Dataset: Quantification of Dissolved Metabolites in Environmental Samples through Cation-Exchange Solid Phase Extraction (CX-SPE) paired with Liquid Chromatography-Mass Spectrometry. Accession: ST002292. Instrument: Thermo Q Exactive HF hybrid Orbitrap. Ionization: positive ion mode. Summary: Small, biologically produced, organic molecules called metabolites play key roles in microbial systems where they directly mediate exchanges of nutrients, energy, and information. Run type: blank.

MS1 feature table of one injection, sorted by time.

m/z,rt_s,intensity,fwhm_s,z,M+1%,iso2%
162.103,499,6.4e4,7,-,-,-
244.119,499,6.4e4,8,-,-,-
191.129,499,6.4e4,6,-,-,-
243.135,499,6.3e4,4,-,-,-
123.056,499,6.3e4,8,-,-,-
89.035,499,6.2e4,6,-,-,-
200.139,499,5.8e4,5,-,-,-
221.115,499,5.7e4,5,-,-,-
120.056,499,5.7e4,8,-,-,-
224.114,499,5.6e4,5,-,-,-
215.103,499,5.5e4,9,-,-,-
192.088,499,5.5e4,5,-,-,-
135.067,499,5.4e4,7,-,-,-
245.151,499,5.1e4,7,-,-,-
236.151,499,5.0e4,5,-,-,-
121.076,499,5.0e4,10,-,-,-
217.108,499,4.7e4,8,-,-,-
68.050,499,4.4e4,11,-,-,-
84.045,499,4.1e4,9,-,-,-
201.113,499,4.0e4,5,-,-,-
157.134,499,3.4e4,6,-,-,-
131.118,499,3.4e4,5,-,-,-
106.065,499,3.2e4,10,-,-,-
105.045,500,1.0e5,23,-,-,-
261.121,500,2.4e4,45,-,-,-
194.129,501,3.5e4,13,-,-,-
76.076,501,2.7e4,33,-,-,-
298.176,501,2.3e4,38,-,-,-
134.097,501,2.0e4,12,-,-,-
120.081,502,2.7e4,15,-,-,-
456.156,502,2.4e4,15,-,-,-
580.687,502,2.1e4,15,-,-,-
395.125,503,5.7e4,6,-,-,-
126.078,503,5.1e4,11,-,-,-
96.081,503,3.7e4,8,-,-,-
122.060,503,3.0e4,10,-,-,-
227.236,503,2.8e4,30,-,-,-
226.108,503,2.7e4,39,-,-,-
227.139,503,2.7e4,39,-,-,-
70.041,503,2.7e4,13,-,-,-
126.086,503,2.3e4,7,-,-,-
108.081,503,2.0e4,44,-,-,-
369.101,504,2.5e4,21,-,-,-
302.305,505,2.4e4,71,-,-,-
349.994,505,2.3e4,20,-,-,-
154.050,505,2.2e4,54,-,-,-
396.169,505,1.9e4,9,-,-,-
189.020,506,2.2e4,25,-,-,-
312.041,506,1.8e4,7,-,-,-
340.619,507,2.9e4,22,-,-,-
272.152,507,1.7e4,7,-,-,-
185.129,507,1.7e4,7,-,-,-
461.139,507,1.1e5,50,-,-,-
315.301,507,2.2e4,22,-,-,-
144.081,507,1.9e4,7,-,-,-
148.112,507,1.6e4,7,-,-,-
225.123,507,1.5e4,9,-,-,-
143.154,508,2.9e4,48,-,-,-
474.646,508,2.4e4,19,-,-,-
249.124,508,2.4e4,100,-,-,-
97.065,508,2.4e4,17,-,-,-
153.074,508,2.1e4,44,-,-,-
371.229,508,2.1e4,11,-,-,-
104.107,508,2.1e4,14,-,-,-
252.025,508,2.1e4,22,-,-,-
86.097,508,2.1e4,10,-,-,-
195.113,508,2.0e4,58,-,-,-
103.956,508,2.0e4,12,-,-,-
73.065,508,1.8e4,26,-,-,-
391.190,508,1.7e4,8,-,-,-
579.688,509,3.6e4,22,-,-,-
131.045,509,2.7e4,10,-,-,-
278.903,509,2.4e4,20,-,-,-
463.136,509,1.8e4,7,-,-,-
163.087,509,1.6e4,17,-,-,-
532.721,509,1.6e4,7,-,-,-
153.027,510,3.8e4,11,-,-,-
91.042,510,2.5e4,79,-,-,-
135.044,511,2.0e4,25,-,-,-
126.086,511,1.8e4,7,-,-,-
504.124,512,3.7e4,25,-,-,-
368.600,512,3.5e4,27,-,-,-
188.128,512,1.8e4,17,-,-,-
164.136,512,1.6e4,11,-,-,-
132.056,512,1.6e4,9,-,-,-
181.033,513,4.3e4,48,-,-,-
128.071,513,2.0e4,21,-,-,-
217.089,513,1.8e4,10,-,-,-
149.060,513,1.7e4,12,-,-,-
229.199,513,1.6e4,4,-,-,-
198.186,513,1.5e4,10,-,-,-
409.069,514,1.9e4,8,-,-,-
158.118,514,1.9e4,40,-,-,-
127.062,514,1.6e4,14,-,-,-
236.081,515,5.6e4,82,-,-,-
657.255,515,3.1e4,25,-,-,-
317.171,515,2.2e4,20,-,-,-
275.104,515,2.2e4,21,-,-,-
316.188,515,2.0e4,19,-,-,-
227.232,515,2.0e4,8,-,-,-
312.144,515,1.8e4,7,-,-,-
233.112,515,1.8e4,5,-,-,-
229.072,515,1.6e4,27,-,-,-
106.066,515,1.6e4,6,-,-,-
158.097,515,1.5e4,11,-,-,-
105.045,516,9.2e4,16,-,-,-
136.021,516,6.5e4,20,-,-,-
475.143,516,4.9e4,4,-,-,-
371.092,516,2.7e4,51,-,-,-
358.162,516,2.3e4,21,-,-,-
123.081,516,2.2e4,50,-,-,-
427.155,516,2.2e4,18,-,-,-
469.704,516,2.2e4,27,-,-,-
134.118,516,1.8e4,7,-,-,-
335.158,516,1.8e4,19,-,-,-
563.079,516,1.7e4,9,-,-,-
505.120,517,4.6e4,28,-,-,-
82.945,517,2.0e4,26,-,-,-
184.108,517,1.9e4,9,-,-,-
150.091,517,1.7e4,14,-,-,-
98.985,518,2.2e4,31,-,-,-
139.988,518,2.2e4,55,-,-,-
284.161,518,2.0e4,12,-,-,-
250.941,518,1.7e4,11,-,-,-
398.579,518,1.5e4,5,-,-,-
467.147,519,5.0e4,32,-,-,-
193.002,519,2.6e4,30,-,-,-
136.971,520,2.1e4,60,-,-,-
551.210,520,2.0e4,12,2,77,-
152.071,520,2.0e4,35,-,-,-
140.959,520,2.0e4,22,-,-,-
133.063,521,2.9e4,21,-,-,-
336.180,521,2.5e4,98,-,-,-
173.071,521,1.8e4,18,-,-,-
170.027,522,2.0e4,17,-,-,-
155.082,522,1.6e4,14,-,-,-
245.113,522,1.5e4,8,-,-,-
179.035,522,8.6e4,53,-,-,-
256.059,522,6.2e4,138,-,-,-
261.121,522,2.2e4,54,-,-,-
177.036,523,6.7e4,8,-,-,-
252.138,523,4.0e4,133,-,-,-
554.632,523,3.0e4,14,-,-,-
210.113,523,3.0e4,84,-,-,-
89.108,523,2.0e4,17,-,-,-
202.180,523,2.0e4,9,-,-,-
232.137,523,1.9e4,12,-,-,-
212.323,523,1.8e4,20,-,-,-
176.139,523,1.7e4,26,-,-,-
170.096,523,1.5e4,6,-,-,-
180.113,523,1.5e4,11,-,-,-
236.149,524,4.9e4,17,-,-,-
584.159,524,4.3e4,12,-,-,-
216.095,524,3.1e4,101,-,-,-
631.197,524,2.8e4,12,-,-,-
198.149,524,2.1e4,22,-,-,-
243.134,524,1.8e4,6,-,-,-
226.211,524,1.6e4,23,-,-,-
272.144,525,9.7e4,172,-,-,-
411.027,525,2.1e4,10,-,-,-
171.076,525,2.0e4,10,-,-,-
397.398,525,1.7e4,18,-,-,-
194.128,525,1.5e4,11,-,-,-
420.107,526,7.8e4,12,2,30,-
525.653,526,6.8e4,13,2,36,-
152.057,526,5.4e4,12,-,-,-
373.071,526,4.6e4,11,-,-,-
205.947,526,3.0e4,12,-,-,-
722.510,526,2.8e4,36,-,-,-
224.992,526,2.3e4,9,-,-,-
140.057,526,2.2e4,24,-,-,-
88.022,526,2.1e4,94,-,-,-
397.048,526,2.1e4,7,-,-,-
717.005,526,2.0e4,6,-,-,-
245.150,526,1.9e4,5,-,-,-
372.961,526,1.8e4,20,-,-,-
137.107,526,1.6e4,11,-,-,-
212.901,527,2.9e4,36,-,-,-
176.092,527,2.7e4,27,-,-,-
199.939,527,2.3e4,10,-,-,-
97.065,527,2.2e4,27,-,-,-
170.118,527,2.1e4,38,-,-,-
148.097,528,5.0e4,15,-,-,-
534.047,528,3.2e4,8,-,-,-
161.983,528,3.1e4,7,-,-,-
449.088,528,2.9e4,12,-,-,-
475.541,528,2.6e4,4,-,-,-
147.076,528,1.9e4,10,-,-,-
233.112,528,1.6e4,26,-,-,-
103.956,528,1.6e4,12,-,-,-
606.643,528,1.6e4,6,-,-,-
161.096,528,1.5e4,11,-,-,-
556.029,529,6.5e4,8,-,-,-
767.116,529,5.3e4,7,-,-,-
106.053,529,5.1e4,7,-,-,-
500.597,529,4.6e4,9,-,-,-
315.158,529,4.5e4,15,-,-,-
581.085,529,4.2e4,6,-,-,-
344.941,529,4.1e4,7,-,-,-
453.012,529,3.4e4,12,-,-,-
146.081,529,2.5e4,24,-,-,-
382.201,529,2.4e4,31,-,-,-
121.029,529,2.2e4,189,-,-,-
438.179,529,2.1e4,17,-,-,-
77.039,529,1.6e4,23,-,-,-
92.071,530,2.1e4,40,-,-,-
161.092,530,1.8e4,9,-,-,-
211.867,530,1.7e4,30,-,-,-
632.197,530,1.5e4,6,-,-,-
129.102,531,8.2e4,19,-,-,-
526.652,531,2.3e4,9,-,-,-
272.152,531,1.7e4,35,-,-,-
128.071,532,1.8e4,27,-,-,-
172.109,532,1.7e4,18,-,-,-
140.071,532,1.6e4,8,-,-,-
521.217,533,3.7e4,61,-,-,-
664.098,533,2.2e4,11,-,-,-
397.398,533,1.7e4,17,-,-,-
120.056,533,1.5e4,12,-,-,-
475.705,533,1.5e4,6,-,-,-
180.102,534,3.5e4,21,-,-,-
315.301,534,1.8e4,29,-,-,-
150.113,534,1.8e4,17,-,-,-
132.066,534,1.7e4,14,-,-,-
227.175,534,1.6e4,24,-,-,-
105.034,534,1.6e4,11,-,-,-
158.096,534,1.5e4,14,-,-,-
129.066,535,1.1e5,41,-,-,-
140.034,535,3.8e4,10,-,-,-
316.188,535,2.0e4,12,-,-,-
122.060,535,2.0e4,10,-,-,-
462.143,535,2.0e4,16,-,-,-
109.102,535,1.8e4,9,-,-,-
266.173,535,1.8e4,28,-,-,-
93.034,536,2.1e4,132,-,-,-
463.136,536,2.0e4,8,-,-,-
252.025,536,1.6e4,13,-,-,-
180.109,536,1.6e4,22,-,-,-
182.081,537,7.3e4,12,-,-,-
189.020,537,2.3e4,10,-,-,-
278.903,537,2.2e4,19,-,-,-
126.077,537,1.9e4,4,-,-,-
358.162,537,1.7e4,18,-,-,-
131.126,537,1.6e4,18,-,-,-
340.619,538,2.9e4,14,-,-,-
179.012,539,3.9e4,8,-,-,-
550.709,539,3.3e4,36,-,-,-
427.155,539,1.8e4,21,-,-,-
175.108,539,1.6e4,25,-,-,-
105.045,540,9.1e4,19,-,-,-
445.667,540,6.4e4,16,-,-,-
136.076,540,3.2e4,20,-,-,-
469.705,540,2.6e4,14,-,-,-
456.156,540,2.2e4,8,-,-,-
136.022,541,5.4e4,15,-,-,-
467.147,541,5.0e4,13,-,-,-
317.171,541,2.6e4,67,-,-,-
313.143,541,2.4e4,55,-,-,-
227.232,541,2.4e4,37,-,-,-
416.373,541,1.9e4,23,-,-,-
170.096,541,1.8e4,9,-,-,-
84.081,542,1.9e4,11,-,-,-
193.002,542,1.8e4,24,-,-,-
106.053,543,5.2e4,16,-,-,-
714.211,543,1.9e4,23,-,-,-
105.074,544,6.7e4,162,-,-,-
215.088,544,2.0e4,9,-,-,-
181.097,544,1.9e4,6,-,-,-
98.097,544,1.7e4,8,-,-,-
140.071,544,1.6e4,10,-,-,-
89.108,544,1.6e4,9,-,-,-
232.137,544,1.6e4,14,-,-,-
156.102,544,1.5e4,10,-,-,-
168.065,544,1.5e4,7,-,-,-
170.093,545,2.3e4,18,-,-,-
73.065,545,1.9e4,17,-,-,-
173.071,545,1.7e4,14,-,-,-
85.040,545,1.5e4,9,-,-,-
474.144,546,6.8e4,40,2,47,-
532.721,546,2.3e4,27,-,-,-
336.147,546,2.0e4,8,-,-,-
154.086,546,1.9e4,8,-,-,-
452.321,546,1.7e4,30,-,-,-
112.040,547,9.2e4,9,-,-,-
621.037,547,3.8e4,9,-,-,-
426.559,547,2.6e4,10,-,-,-
313.996,547,2.0e4,43,-,-,-
217.089,547,2.0e4,25,-,-,-
154.094,547,1.9e4,6,-,-,-
457.536,547,1.8e4,7,-,-,-
148.112,547,1.8e4,27,-,-,-
554.734,547,1.8e4,13,-,-,-
318.300,547,1.6e4,9,-,-,-
208.170,547,1.6e4,8,-,-,-
349.994,548,8.1e4,11,-,-,-
561.082,548,6.7e4,13,1,36,74
351.991,548,6.4e4,11,-,-,-
397.580,548,4.1e4,14,-,-,-
504.624,548,1.8e4,15,-,-,-
534.101,548,1.8e4,8,-,-,-
229.199,548,1.8e4,23,-,-,-
407.953,549,3.8e4,11,-,-,-
427.557,549,2.6e4,9,-,-,-
619.040,549,2.4e4,8,-,-,-
76.076,549,1.7e4,16,-,-,-
455.538,549,1.6e4,6,-,-,-
82.945,550,5.8e4,11,-,-,-
368.601,550,4.4e4,27,2,70,-
409.950,550,3.6e4,10,-,-,-
533.102,550,2.4e4,17,-,-,-
467.908,550,2.3e4,4,-,-,-
225.131,550,1.9e4,16,-,-,-
308.010,550,1.9e4,8,-,-,-
269.035,550,1.8e4,27,-,-,-
127.062,550,1.6e4,8,-,-,-
220.133,550,1.6e4,12,-,-,-
114.055,550,1.6e4,8,-,-,-
354.051,550,1.6e4,13,-,-,-
100.051,550,1.6e4,8,-,-,-
294.033,551,1.1e5,17,-,-,-
532.103,551,3.6e4,12,-,-,-
166.053,551,3.2e4,14,-,-,-
140.057,551,2.2e4,27,-,-,-
134.081,551,2.2e4,14,-,-,-
209.154,551,2.0e4,34,-,-,-
398.578,552,3.2e4,16,-,-,-
638.645,552,2.2e4,10,-,-,-
133.983,552,1.7e4,7,-,-,-
68.050,552,1.7e4,8,-,-,-
608.668,552,1.6e4,17,-,-,-
466.991,552,3.1e4,27,-,-,-
133.064,552,2.9e4,21,-,-,-
580.687,552,2.8e4,14,-,-,-
289.176,552,2.3e4,38,-,-,-
98.985,552,2.1e4,21,-,-,-
113.060,552,2.0e4,15,-,-,-
157.134,552,1.9e4,17,-,-,-
212.324,552,1.6e4,17,-,-,-
140.107,552,1.5e4,5,-,-,-
475.143,553,5.1e4,9,-,-,-
464.993,553,4.7e4,31,-,-,-
369.599,553,2.5e4,21,-,-,-
536.165,553,1.9e4,9,-,-,-
151.033,553,1.6e4,16,-,-,-
579.688,554,3.4e4,48,-,-,-
178.058,554,2.7e4,192,-,-,-
226.108,554,1.9e4,23,-,-,-
609.666,554,1.8e4,16,-,-,-
503.625,554,1.8e4,7,-,-,-
137.107,554,1.8e4,23,-,-,-
181.097,554,1.6e4,13,-,-,-
89.060,554,1.6e4,22,-,-,-
108.081,554,1.6e4,5,-,-,-
133.061,555,3.8e4,16,-,-,-
281.150,555,1.7e4,7,-,-,-
340.619,556,2.2e4,10,-,-,-
462.143,556,1.9e4,8,-,-,-
176.139,556,1.8e4,7,-,-,-
101.108,556,1.5e4,6,-,-,-
105.045,557,9.1e4,14,-,-,-
226.211,557,1.6e4,6,-,-,-
316.188,558,2.0e4,7,-,-,-
456.027,559,8.6e4,132,-,-,-
251.055,559,6.4e4,82,-,-,-
456.156,559,2.7e4,25,-,-,-
397.974,559,2.4e4,30,-,-,-
492.237,559,1.7e4,22,-,-,-
449.338,560,4.8e4,94,-,-,-
336.326,560,4.7e4,7,-,-,-
275.277,560,2.8e4,67,-,-,-
189.087,560,2.4e4,22,-,-,-
180.044,560,2.0e4,16,-,-,-
229.072,560,1.9e4,24,-,-,-
141.113,561,1.2e5,5,-,-,-
143.082,561,1.2e5,4,-,-,-
232.119,561,1.1e5,4,-,-,-
108.056,561,1.1e5,4,-,-,-
162.103,561,1.0e5,6,-,-,-
153.077,561,1.0e5,4,-,-,-
153.102,561,9.8e4,6,-,-,-
189.114,561,9.8e4,5,-,-,-
176.093,561,9.6e4,5,-,-,-
160.108,561,9.3e4,4,-,-,-
134.071,561,8.9e4,5,-,-,-
141.066,561,8.4e4,6,-,-,-
123.055,561,8.2e4,4,-,-,-
229.119,561,8.1e4,4,-,-,-
155.082,561,7.7e4,6,-,-,-
137.107,561,7.6e4,4,-,-,-
323.057,561,7.6e4,644,-,-,-
120.056,561,7.4e4,9,-,-,-
137.071,561,7.2e4,5,-,-,-
230.140,561,7.2e4,4,-,-,-
107.061,561,7.1e4,14,-,-,-
151.087,561,6.9e4,5,-,-,-
257.150,561,6.8e4,48,-,-,-
246.135,561,6.7e4,4,-,-,-
195.088,561,6.2e4,4,-,-,-
273.147,561,6.0e4,4,-,-,-
180.109,561,5.6e4,7,-,-,-
